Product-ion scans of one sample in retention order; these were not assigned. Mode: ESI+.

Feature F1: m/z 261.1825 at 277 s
# mass/charge|I
187.1299|209
243.1966|200
250.0806|209
261.1810|999

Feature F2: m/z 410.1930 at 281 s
# mass/charge|I
324.1633|66
326.1811|161
359.0484|30
370.1742|999
371.1626|53
410.1903|555

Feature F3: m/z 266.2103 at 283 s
# mass/charge|I
74.0586|125
81.0688|94
81.0813|40
100.0775|135
107.0830|103
110.0929|97
168.1350|199
224.9777|115
266.2070|999

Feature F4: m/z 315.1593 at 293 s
# mass/charge|I
213.0989|534
226.2475|348
237.1220|248
254.0549|348
272.0653|999
284.1266|116
299.0518|286
300.0783|643

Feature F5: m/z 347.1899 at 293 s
# mass/charge|I
107.0813|246
205.0877|180
207.1083|70
231.1025|172
233.1651|207
281.1588|47
301.1727|382
319.1780|230
347.1865|999

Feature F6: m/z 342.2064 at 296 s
# mass/charge|I
120.8328|96
183.0380|109
191.0719|163
201.0842|179
205.0872|115
218.8449|107
231.1024|250
232.1033|123
233.1130|181
246.1258|96
270.3047|115
287.1531|130
300.9103|123
302.1906|877
318.9144|155
321.3367|210
324.1903|197
342.2076|999

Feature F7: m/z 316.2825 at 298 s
# mass/charge|I
94.1249|627
280.2551|553
280.2950|457
282.0585|414
296.7997|627
298.2709|999
302.6886|648

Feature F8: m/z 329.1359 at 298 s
# mass/charge|I
177.1342|999

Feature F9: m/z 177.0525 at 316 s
# mass/charge|I
133.9247|153
136.1146|52
145.0295|891
177.0545|999

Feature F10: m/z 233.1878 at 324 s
# mass/charge|I
158.8597|68
175.1110|147
217.1720|188
233.1917|999

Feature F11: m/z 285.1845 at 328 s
# mass/charge|I
159.0876|198
167.0841|122
169.0609|156
173.0597|72
185.0932|183
187.1109|210
191.1077|198
197.0955|320
215.1062|557
217.0986|168
223.0706|149
225.1270|206
229.1267|202
256.1371|92
267.1706|705
267.2151|179
268.1844|210
285.1807|999

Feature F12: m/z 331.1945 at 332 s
# mass/charge|I
173.0605|42
191.1060|86
197.0948|67
203.1063|32
205.1223|41
215.1070|251
225.1269|99
229.1217|67
243.1375|131
245.1543|34
267.1748|240
275.1275|32
285.1859|999
289.1436|46
303.1962|179
313.1811|47
331.1919|964

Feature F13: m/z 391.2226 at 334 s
# mass/charge|I
215.1081|251
243.0856|101
267.1736|258
278.1311|139
285.1844|999
286.1921|192
287.1281|152
289.1342|103
313.1625|522
322.1639|573
322.6683|109
331.1932|935
336.1636|411
336.6692|136
345.1694|646
345.6675|362
359.1625|239
368.1736|113

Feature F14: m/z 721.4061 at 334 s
# mass/charge|I
148.9273|199
205.1245|203
215.1072|379
267.1667|173
285.1840|646
304.2065|338
314.1718|124
330.8501|101
331.1890|999
331.8344|113
332.2364|195
391.2327|413

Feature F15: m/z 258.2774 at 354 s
# mass/charge|I
85.1059|107
109.1024|122
258.2775|999

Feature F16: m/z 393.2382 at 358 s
# mass/charge|I
165.0886|194
199.1188|221
232.0977|209
265.0730|218
267.1379|645
269.9588|243
276.1443|172
287.2054|695
315.1786|845
315.6794|510
321.1234|227
324.6778|197
338.1841|919
338.6828|642
347.1863|363
361.1878|999
361.6875|353
370.1862|218

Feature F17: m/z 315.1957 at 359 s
# mass/charge|I
163.1124|264
177.1664|365
182.0740|345
188.0859|269
191.0997|274
203.1051|294
213.0929|269
215.1012|334
217.1216|999
241.1242|304
243.1397|405
245.1540|284
257.0323|340
257.1540|568
273.1363|350
285.1828|304
297.1876|324
299.0480|340

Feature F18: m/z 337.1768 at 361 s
# mass/charge|I
123.0388|999
123.1160|587
305.1353|571
307.1702|317

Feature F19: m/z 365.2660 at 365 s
# mass/charge|I
306.2447|148
324.1655|120
365.2624|999

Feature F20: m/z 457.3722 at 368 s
# mass/charge|I
95.0900|228
134.8444|74
161.1329|232
166.1323|228
197.1264|242
271.2307|252
277.2387|267
441.3921|252
457.3734|999

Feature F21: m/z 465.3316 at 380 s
# mass/charge|I
203.0820|102
307.2261|89
424.1917|102
425.2692|79
462.8507|42
465.3349|999

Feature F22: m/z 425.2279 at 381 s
# mass/charge|I
111.0398|92
163.1425|117
184.1044|94
190.1715|62
309.1896|437
325.3257|81
327.1857|85
344.0724|103
351.2112|100
362.7230|75
386.4012|55
425.2288|999

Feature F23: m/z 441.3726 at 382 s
# mass/charge|I
133.0977|242
135.1129|437
147.1166|348
203.1528|205
212.1445|167
213.1591|325
217.1628|251
219.1713|209
231.2135|214
243.1747|158
269.2367|186
275.1699|214
311.2568|60
351.3007|139
365.3250|135
394.3549|205
423.3077|42
441.3737|999

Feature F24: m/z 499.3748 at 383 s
# mass/charge|I
188.1129|77
344.2090|121
372.0049|91
466.9786|16
467.3484|287
467.5502|14
467.8984|16
499.3800|999

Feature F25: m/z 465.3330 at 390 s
# mass/charge|I
419.2757|143
460.6073|77
465.3353|999

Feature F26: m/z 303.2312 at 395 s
# mass/charge|I
119.0864|190
165.0957|137
211.1986|184
303.2267|999

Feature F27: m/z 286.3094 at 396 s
# mass/charge|I
111.1152|189
211.1177|104
286.3065|999

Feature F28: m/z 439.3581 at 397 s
# mass/charge|I
107.0849|999
114.9319|266
185.1253|493
207.1732|706
213.1648|919
249.1850|426
375.1898|519
379.3136|480

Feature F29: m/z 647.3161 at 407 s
# mass/charge|I
245.0785|84
308.1673|149
309.1778|174
310.1842|109
311.6776|43
315.1155|858
348.1181|133
647.3125|999

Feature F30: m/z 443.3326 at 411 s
# mass/charge|I
239.1767|52
241.1917|119
396.3591|71
411.2431|64
425.3389|116
435.2523|49
443.3321|999

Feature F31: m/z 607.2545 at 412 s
# mass/charge|I
400.1269|21
403.2000|23
417.1799|52
430.1860|20
432.1855|26
433.2008|29
446.2024|53
447.2137|33
448.2216|30
449.1986|23
459.2317|31
461.2086|32
462.2219|20
474.1964|24
519.2295|79
547.2270|127
579.2631|93
607.2549|999

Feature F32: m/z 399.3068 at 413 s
# mass/charge|I
95.0821|111
161.8501|121
249.7976|108
273.1917|124
298.9546|198
299.2114|192
399.3059|999

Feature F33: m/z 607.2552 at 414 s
# mass/charge|I
360.1308|150
400.1363|104
418.1744|153
432.1849|93
444.1820|117
445.7839|128
448.2007|147
459.2484|79
461.2060|93
465.2193|115
474.1934|229
501.2133|131
519.2146|199
521.2733|85
547.2425|156
576.2217|120
579.2656|164
607.2464|999

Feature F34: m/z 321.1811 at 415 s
# mass/charge|I
109.1024|999
275.2000|779
316.8269|643

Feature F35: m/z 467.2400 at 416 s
# mass/charge|I
421.2786|999

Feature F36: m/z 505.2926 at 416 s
# mass/charge|I
299.0551|36
307.1573|139
353.1788|880
371.1858|244
394.2140|109
465.0015|40
505.2950|999

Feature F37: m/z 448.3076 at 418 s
# mass/charge|I
191.1083|306
191.1330|193
205.1163|165
217.1168|231
256.1284|335
287.2072|999
375.2109|325

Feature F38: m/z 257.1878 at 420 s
# mass/charge|I
257.1896|999
257.2206|238
257.2659|541

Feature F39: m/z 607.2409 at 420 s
# mass/charge|I
250.0717|64
330.1131|130
403.1948|158
404.1915|72
417.1687|204
419.2246|112
435.2286|75
445.2266|112
446.2213|119
447.2180|204
459.1821|220
475.1692|92
505.2054|99
547.2346|999
548.2205|86
548.2717|176
561.2604|92
579.2684|97

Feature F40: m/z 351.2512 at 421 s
# mass/charge|I
98.0044|259
348.8951|114
351.2526|999

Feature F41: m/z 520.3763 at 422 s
# mass/charge|I
207.0995|49
307.1605|97
418.1707|53
471.6565|62
479.3483|999
479.3947|179
479.6645|57
479.7472|37
480.3614|123
480.4442|68
497.3640|115
497.4245|77
498.3649|128

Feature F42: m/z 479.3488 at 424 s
# mass/charge|I
479.3524|999

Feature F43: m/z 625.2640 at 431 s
# mass/charge|I
407.2217|106
432.2301|147
436.1696|76
458.2475|86
459.2439|106
462.1967|108
465.2404|83
466.2371|157
493.2338|115
493.2647|76
521.2639|101
523.2402|103
534.3487|113
538.2871|160
565.2269|79
565.2601|133
607.2457|145
625.2608|999

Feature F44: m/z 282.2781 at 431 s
# mass/charge|I
113.0939|147
121.1014|283
128.1022|161
165.1623|170
198.2218|153
214.0396|102
247.2497|125
265.2456|209
282.2820|999

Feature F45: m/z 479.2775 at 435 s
# mass/charge|I
102.9720|59
167.1023|61
307.1621|358
307.7531|11
353.1683|86
425.0733|51
479.2729|999

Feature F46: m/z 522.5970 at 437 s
# mass/charge|I
522.5948|999

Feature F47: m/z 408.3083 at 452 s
# mass/charge|I
81.0188|370
94.0260|73
96.0060|76
150.0941|156
152.0692|62
164.1069|134
165.0984|60
178.1181|69
180.1053|65
192.1040|68
206.1512|90
221.1762|302
222.1817|61
236.1618|649
250.1779|999
266.1699|333
362.3008|138
406.2895|135

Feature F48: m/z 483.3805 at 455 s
# mass/charge|I
105.0681|22
133.1022|163
134.0902|101
331.1780|64
483.3826|999

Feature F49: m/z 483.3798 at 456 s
# mass/charge|I
195.0745|132
217.1249|39
295.9376|199
301.1863|72
347.1883|156
477.4677|60
483.3819|999

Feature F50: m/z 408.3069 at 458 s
# mass/charge|I
81.0193|221
94.0257|142
136.0797|83
137.0438|77
164.0680|84
166.0807|75
178.1225|88
180.1046|73
192.1422|73
221.1739|239
236.1614|601
237.1610|78
239.8751|70
248.1617|123
250.1757|999
264.1592|76
266.1743|268
334.3153|65

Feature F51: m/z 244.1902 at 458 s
# mass/charge|I
71.0815|339
93.0671|421
101.0623|402
107.0809|276
121.0976|565
139.1112|270
164.0960|107
181.1635|999
191.1460|383
194.0982|245
196.9781|151
198.2301|371
203.1273|333
209.1467|94
226.1779|967
233.9239|289
236.7418|308

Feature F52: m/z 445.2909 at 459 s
# mass/charge|I
235.2148|799
286.1969|973
333.1676|999

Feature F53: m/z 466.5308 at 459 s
# mass/charge|I
339.2330|58
462.0896|38
466.5332|999

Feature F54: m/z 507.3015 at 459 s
# mass/charge|I
193.1162|195
309.1839|109
311.1937|76
340.1967|107
352.2141|132
356.1950|101
391.2738|152
482.6549|104
507.2961|999

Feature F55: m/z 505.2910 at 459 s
# mass/charge|I
307.1622|180
308.1743|72
309.1732|106
353.1719|203
353.2742|52
354.1841|365
355.1846|632
355.2124|99
369.1725|95
371.1767|54
373.2170|141
396.2321|64
505.2916|999

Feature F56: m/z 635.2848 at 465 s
# mass/charge|I
306.1749|97
417.1628|220
419.2204|154
424.1757|78
431.1894|79
446.2079|83
447.2167|110
461.1967|123
487.2053|79
491.2405|105
501.2466|151
519.2426|151
520.2298|87
547.2206|100
547.2819|147
575.2717|533
607.2838|97
635.2857|999

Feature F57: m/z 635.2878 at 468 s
# mass/charge|I
241.1089|146
374.1907|98
418.1750|82
419.2245|122
445.1930|117
446.2044|130
459.1852|95
460.2295|98
501.2140|143
504.2183|117
519.2200|109
519.4828|56
547.2712|114
575.2686|154
578.1235|40
604.2966|69
607.3107|127
635.2883|999

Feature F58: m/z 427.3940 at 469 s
# mass/charge|I
95.0863|107
107.0846|109
109.0999|317
121.0997|107
135.1184|158
149.1335|192
159.1190|107
163.1479|146
179.1432|190
191.1802|265
191.2010|135
203.1822|101
205.1985|102
208.1794|64
212.1624|67
217.1946|135
409.3824|457
427.3979|999

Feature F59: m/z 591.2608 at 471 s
# mass/charge|I
259.1241|132
275.1506|210
374.1596|132
427.1496|118
431.2187|104
447.1704|107
456.4497|143
457.2216|309
458.2396|152
471.2204|135
485.2536|129
487.2350|152
499.2128|118
515.2499|140
541.2171|258
559.2271|112
569.1052|121
591.2554|999

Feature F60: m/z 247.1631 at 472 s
# mass/charge|I
91.0531|40
124.0876|999
148.0872|114
165.1115|47
174.0577|38
189.1124|59
206.1362|63
247.1645|334

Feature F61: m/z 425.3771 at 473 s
# mass/charge|I
95.0874|316
97.1049|316
107.0810|270
123.1150|353
155.0639|275
161.1504|270
177.1648|348
191.1781|646
203.1898|247
207.1822|293
217.1894|225
218.1984|225
229.1887|564
243.2090|275
287.2306|284
313.2512|490
314.3018|215
425.3831|999

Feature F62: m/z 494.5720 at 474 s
# mass/charge|I
492.3601|33
494.5652|999

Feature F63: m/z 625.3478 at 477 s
# mass/charge|I
305.1563|76
341.1641|195
428.0121|52
622.8443|72
625.3535|999

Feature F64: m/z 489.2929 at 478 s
# mass/charge|I
281.1745|124
349.4067|112
352.9682|37
353.1668|999
371.1655|118
446.2411|112

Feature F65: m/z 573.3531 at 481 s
# mass/charge|I
307.1625|421
309.1804|65
573.3540|999

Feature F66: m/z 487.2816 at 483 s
# mass/charge|I
307.1687|60
353.1726|999
354.1830|49
371.1891|117
487.2790|575

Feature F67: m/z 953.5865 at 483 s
# mass/charge|I
307.1705|422
353.1607|726
353.1701|999
354.1679|133
489.2989|314
490.3236|98
493.1008|57
817.7507|38

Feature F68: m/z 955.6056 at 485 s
# mass/charge|I
193.1298|106
268.1349|62
307.1650|260
353.1704|999
353.2479|73
354.1677|78
372.1730|92
489.2975|994
489.3420|48
490.2989|275
490.4729|64
499.4644|42
507.3055|67
955.5936|136
955.6072|204

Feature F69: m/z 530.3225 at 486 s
# mass/charge|I
190.1521|65
307.1658|360
353.1692|999
353.2073|113
371.1849|62
489.2974|978

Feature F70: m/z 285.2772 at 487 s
# mass/charge|I
101.0548|134
103.0756|176
139.1131|91
161.8015|61
168.1181|39
185.0898|66
191.0987|100
193.1046|91
200.0811|109
201.1962|69
215.1047|23
239.1452|84
267.0938|91
267.1751|66
285.2810|999

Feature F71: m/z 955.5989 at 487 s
# mass/charge|I
194.7851|85
301.2645|47
307.1659|87
308.1702|57
309.1691|59
352.7618|66
353.1711|999
489.2892|338
490.3017|95

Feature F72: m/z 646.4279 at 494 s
# mass/charge|I
235.1236|108
238.1449|125
244.1337|102
262.1374|89
280.1656|39
302.1358|74
414.2523|97
474.2875|180
474.3365|128
526.3827|41
586.4212|138
590.0035|110
627.7064|41
646.4254|999

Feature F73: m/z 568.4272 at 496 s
# mass/charge|I
109.1113|164
121.0984|134
135.1155|138
143.0883|158
155.0924|128
157.0989|114
165.0651|115
169.1032|114
185.1310|356
195.1135|220
197.1306|138
211.1455|174
271.2055|101
283.2138|111
338.2591|134
430.3362|114
476.3639|295
568.4310|999

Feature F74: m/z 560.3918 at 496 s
# mass/charge|I
162.1512|121
208.1332|106
236.1244|34
254.1397|76
305.1633|81
318.1301|64
388.2519|136
500.3751|395
556.8734|53
560.3852|999

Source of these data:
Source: Rosmarinus officinalis
Acquired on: Maxis II qTOF
Method: Maxis II qTOF
Setting: plant zone 2
Material: leaf
Project: Rosmarinus officinalis - Rosemary plant - 3D molecular cartography
